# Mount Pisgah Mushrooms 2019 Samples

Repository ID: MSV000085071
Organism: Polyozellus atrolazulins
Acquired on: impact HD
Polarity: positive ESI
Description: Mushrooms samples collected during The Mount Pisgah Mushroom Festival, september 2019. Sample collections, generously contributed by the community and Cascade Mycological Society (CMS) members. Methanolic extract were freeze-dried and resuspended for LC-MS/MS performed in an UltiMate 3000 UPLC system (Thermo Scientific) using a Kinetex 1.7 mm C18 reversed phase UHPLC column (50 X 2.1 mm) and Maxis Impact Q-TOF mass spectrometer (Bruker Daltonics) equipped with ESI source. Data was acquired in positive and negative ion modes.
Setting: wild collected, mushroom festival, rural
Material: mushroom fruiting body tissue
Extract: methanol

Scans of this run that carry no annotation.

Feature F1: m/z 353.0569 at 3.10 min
237.0391	2
239.0564	15
266.0439	2
267.0519	3
292.0251	7
293.0326	13
294.0389	5
295.0476	6
307.0489	9
310.0366	3
320.0212	12
321.0277	12
322.0370	100
323.0406	16
324.0422	3
335.0452	14
336.0506	3
338.0321	12

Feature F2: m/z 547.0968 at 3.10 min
111.0299	5
121.0049	6
309.1590	6
337.0261	10
353.0209	6
354.0321	8
389.0682	20
395.0388	5
399.0535	11
417.0649	100
418.0678	28
419.0674	5
427.0497	75
428.0528	24
429.0557	5
441.0623	10
444.0605	5
445.0611	87
446.0664	25
459.0826	6
469.0638	5
487.0726	58
488.0767	17
489.0771	6
505.0822	25
506.0879	8
520.0955	5
547.0986	5

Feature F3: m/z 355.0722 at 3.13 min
121.0049	6
133.0053	2
141.9978	4
183.0609	2
186.0513	3
201.0756	4
239.0556	100
240.0595	15
245.0683	6
249.0414	2
267.0519	24
268.0560	4
277.0375	2
295.0482	30
296.0524	5
322.0363	6
337.0232	2

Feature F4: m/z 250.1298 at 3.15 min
69.0406	4
77.0109	3
91.0277	31
92.0307	3
93.0433	2
95.0231	29
103.0295	3
105.0193	4
105.0458	3
107.0237	3
109.0400	3
118.0413	3
119.0250	57
119.0608	2
120.0293	4
121.0050	4
121.0401	4
123.0208	100
124.0245	8
131.0615	2
136.0535	59
137.0387	4
137.0558	4
147.0230	34
165.0339	23
166.0392	3
176.9991	2
219.0117	4

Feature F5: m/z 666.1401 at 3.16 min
127.0098	4
185.0793	13
186.0910	3
269.0949	3
305.1621	10
321.1365	3
323.1728	100
324.0400	26
324.1765	20
325.0395	6
325.1515	10
327.1464	4
339.1353	3
353.0217	9
363.0591	79
364.0653	18
365.0657	4
365.1847	21
366.1876	8
367.1996	47
368.2019	5
395.0327	10
461.0372	3
521.0617	10
563.0723	10
622.1488	37
623.1523	17
624.1398	5

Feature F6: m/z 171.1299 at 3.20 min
67.0241	2
72.0157	100
73.0180	5
81.0416	3
83.0577	16
89.0449	18
91.0282	5
95.0606	3
105.0439	3
107.0619	2
109.0770	3
115.0299	3
128.0383	7
129.0477	10
143.0639	5
155.0392	2
155.0656	2
171.1298	15

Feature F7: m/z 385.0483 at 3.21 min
95.0346	3
121.0047	100
122.0085	9
175.9924	3
219.0116	7
237.0417	4
253.0356	10
254.0419	4
261.0418	9
265.0367	5
270.0392	3
279.0525	17
280.0584	3
281.0323	6
281.2102	3
282.0385	5
285.0645	3
289.0372	19
290.0418	3
297.0264	3
307.0485	25
308.0526	4
309.0286	7
313.0603	33
314.0625	7
324.0755	5
326.0317	4
383.1954	3

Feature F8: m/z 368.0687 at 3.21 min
121.0048	4
204.9978	2
225.0396	4
235.0099	5
252.0519	3
253.0359	12
254.0409	2
280.0482	100
281.0366	22
282.0380	5
308.0446	18
309.0288	54
310.0328	11
313.0597	6
336.0396	4
354.0518	7
368.0700	5

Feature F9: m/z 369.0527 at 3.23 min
121.0047	11
197.0432	3
204.9963	4
225.0394	11
235.0103	9
237.0404	3
253.0357	29
254.0404	6
263.0200	3
265.0370	2
280.0481	16
281.0326	52
282.0358	11
308.0466	2
309.0286	100
310.0320	15
311.0349	2
313.0245	2
313.0601	14
367.2007	30

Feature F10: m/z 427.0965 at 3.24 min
215.0181	5
216.0216	2
254.1976	3
261.0414	17
262.0458	3
271.0091	4
279.0529	37
280.0559	8
289.0383	66
290.0418	13
299.0075	3
307.0493	100
308.0531	18
325.0609	17
326.0641	3
327.0040	20
328.0044	3
367.0738	11
368.0727	3
369.0163	2
392.2341	3

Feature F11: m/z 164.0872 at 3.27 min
77.0109	8
91.0275	100
92.0314	4
93.0435	6
105.0206	5
109.0401	13
118.0411	10
119.0269	55
120.0288	7
164.0859	12

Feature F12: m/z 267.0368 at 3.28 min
119.9969	2
121.0050	14
135.9933	5
149.0021	14
175.9905	3
176.9995	17
179.0139	3
204.9962	93
205.9994	11
223.0085	12
235.0087	100
236.0116	11
253.0206	3

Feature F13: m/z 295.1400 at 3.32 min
79.0259	4
81.0423	6
83.0577	8
91.0277	8
93.0431	5
95.0591	9
97.0392	5
105.0441	7
107.0610	10
109.0406	5
119.0622	7
121.0062	6
131.0261	6
131.0653	8
135.0583	5
135.9948	6
145.0788	7
148.0917	15
148.9985	5
149.0752	5
157.0806	5
176.9983	10
204.9964	70
206.0008	5
223.0083	14
235.0086	100
236.0124	11
295.1383	6

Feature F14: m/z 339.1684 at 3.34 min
209.0446	2
237.0399	14
238.0437	3
265.0370	11
279.0157	2
293.0331	59
294.0368	12
295.0435	3
311.0423	2
321.0289	100
322.0344	22
323.0373	5
339.1676	5

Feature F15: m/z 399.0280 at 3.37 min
215.0172	3
231.0136	4
245.0300	5
255.0146	5
256.0218	3
258.0044	5
273.0269	15
284.0199	4
285.0270	5
287.0418	3
288.0152	6
300.0145	24
301.0213	8
312.0155	37
313.0235	22
314.0255	3
315.0396	9
328.0107	30
329.0161	5
340.0122	100
341.0136	18
342.0201	3
343.0355	92
344.0393	16
371.0322	46
372.0342	8
373.0365	3
397.2181	3

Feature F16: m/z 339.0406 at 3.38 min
146.0395	7
149.0738	3
153.0738	2
159.0611	3
159.1006	2
181.0463	3
183.0132	3
187.0577	7
188.0547	2
201.0247	8
204.9991	2
211.0477	4
219.0397	4
229.0614	4
235.0086	5
237.0406	21
265.0368	10
266.0375	4
293.0323	68
294.0388	13
295.0467	3
311.0387	2
321.0292	100
321.1505	3
322.0338	25
323.0369	3
337.1524	13
339.0385	3

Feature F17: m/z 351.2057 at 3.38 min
105.0471	31
131.0646	35
133.0795	49
135.0579	28
147.0931	33
157.0787	37
161.0746	36
171.0999	37
175.0916	35
189.1448	36
217.1403	46
256.0110	41
263.0574	45
277.0385	53
285.1680	37
291.0510	36
304.0490	56
305.0353	67
306.0373	41
322.0380	89
323.0436	31
325.0268	78
327.1805	47
331.1793	100
332.0410	73
340.0103	49
349.1912	50
351.2029	54

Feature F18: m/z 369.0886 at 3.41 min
189.1466	2
207.0643	2
215.0178	4
217.1439	7
235.0603	3
245.0456	3
263.0572	100
264.0602	15
273.0412	5
274.0509	10
290.0464	7
291.0539	98
292.0570	17
309.0651	3
352.0121	3
353.0176	3
367.0359	3
367.2007	14

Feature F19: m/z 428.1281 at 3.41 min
215.0182	3
263.0576	22
264.0616	5
291.0537	100
292.0573	19
293.0591	2
309.0651	32
310.0690	6
351.0794	2

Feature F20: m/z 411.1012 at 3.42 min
215.0181	5
263.0574	41
264.0608	7
274.0488	3
290.0451	3
291.0536	100
292.0573	18
309.0654	12
310.0683	2

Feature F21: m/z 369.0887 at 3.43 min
324.0166	4
325.0236	2
352.0129	100
353.0171	21
354.0195	4
367.0369	44

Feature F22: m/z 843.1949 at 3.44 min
309.0653	9
365.0201	5
367.0363	11
368.0396	5
383.0322	100
384.0366	18
385.0338	2
415.0628	3
427.0594	3
433.0843	17
434.0367	3
434.0878	3
439.0951	5
443.0411	3
491.0941	3
641.0695	3
641.5726	3

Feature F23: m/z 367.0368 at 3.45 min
217.1425	6
324.0161	5
325.0222	3
352.0130	100
353.0169	20
354.0204	4
367.0369	40

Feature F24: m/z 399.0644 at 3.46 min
121.0045	22
144.0225	6
235.0089	2
251.0404	10
253.0381	4
255.0471	2
281.0312	7
282.0393	6
297.0318	3
305.0329	4
306.0400	2
309.0279	11
310.0323	5
313.0582	9
323.0442	3
325.0249	29
326.0320	7
337.0260	9
340.0484	2
352.0086	2
353.0203	99
354.0244	33
355.0313	19
356.0328	3
367.0367	3
368.0444	100
369.0505	44
370.0549	7

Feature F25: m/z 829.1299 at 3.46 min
303.0379	5
323.0453	5
365.0223	14
366.0240	3
369.0530	6
370.0535	3
383.0329	100
384.0365	22
385.0398	3
407.1960	2
444.0565	3
447.0648	6

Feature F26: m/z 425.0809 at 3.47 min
277.0376	39
278.0408	8
295.0493	8
305.0338	100
306.0373	22
307.0407	3
323.0450	92
324.0487	18
325.0514	3
365.0578	3

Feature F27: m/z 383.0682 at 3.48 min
189.1460	3
217.1424	6
249.0416	2
277.0372	69
278.0404	11
295.0482	5
305.0335	100
306.0384	21
307.0398	3
323.0445	18
324.0168	7
340.0120	5
368.0092	8

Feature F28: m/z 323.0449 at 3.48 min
165.0504	4
176.9993	3
197.0423	3
221.0442	19
222.0482	3
239.0569	6
249.0408	14
250.0449	3
253.0365	2
267.0513	5
277.0374	89
278.0406	18
279.0480	3
295.0479	24
296.0526	4
305.0341	100
306.0391	22
307.0430	3
323.0451	42

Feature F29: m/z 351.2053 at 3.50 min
105.0454	1
109.0759	1
119.0616	1
131.0627	1
133.0775	1
145.0784	1
147.0953	1
157.0807	2
159.0966	1
161.0767	1
199.1313	1
217.1418	1
235.0083	1
269.0310	1
285.1754	1
297.0268	1
325.0247	2
331.1805	1
333.1942	19
334.1964	3
349.1584	4
351.2055	100

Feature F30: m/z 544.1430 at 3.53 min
231.0136	2
305.0339	33
306.0365	7
323.0451	66
324.0482	13
341.0564	100
342.0602	19
343.0627	3
365.0591	3
383.0686	15
384.0719	4
425.0809	17
426.0835	4
443.0911	5
467.0934	10
468.0962	2
507.0865	2
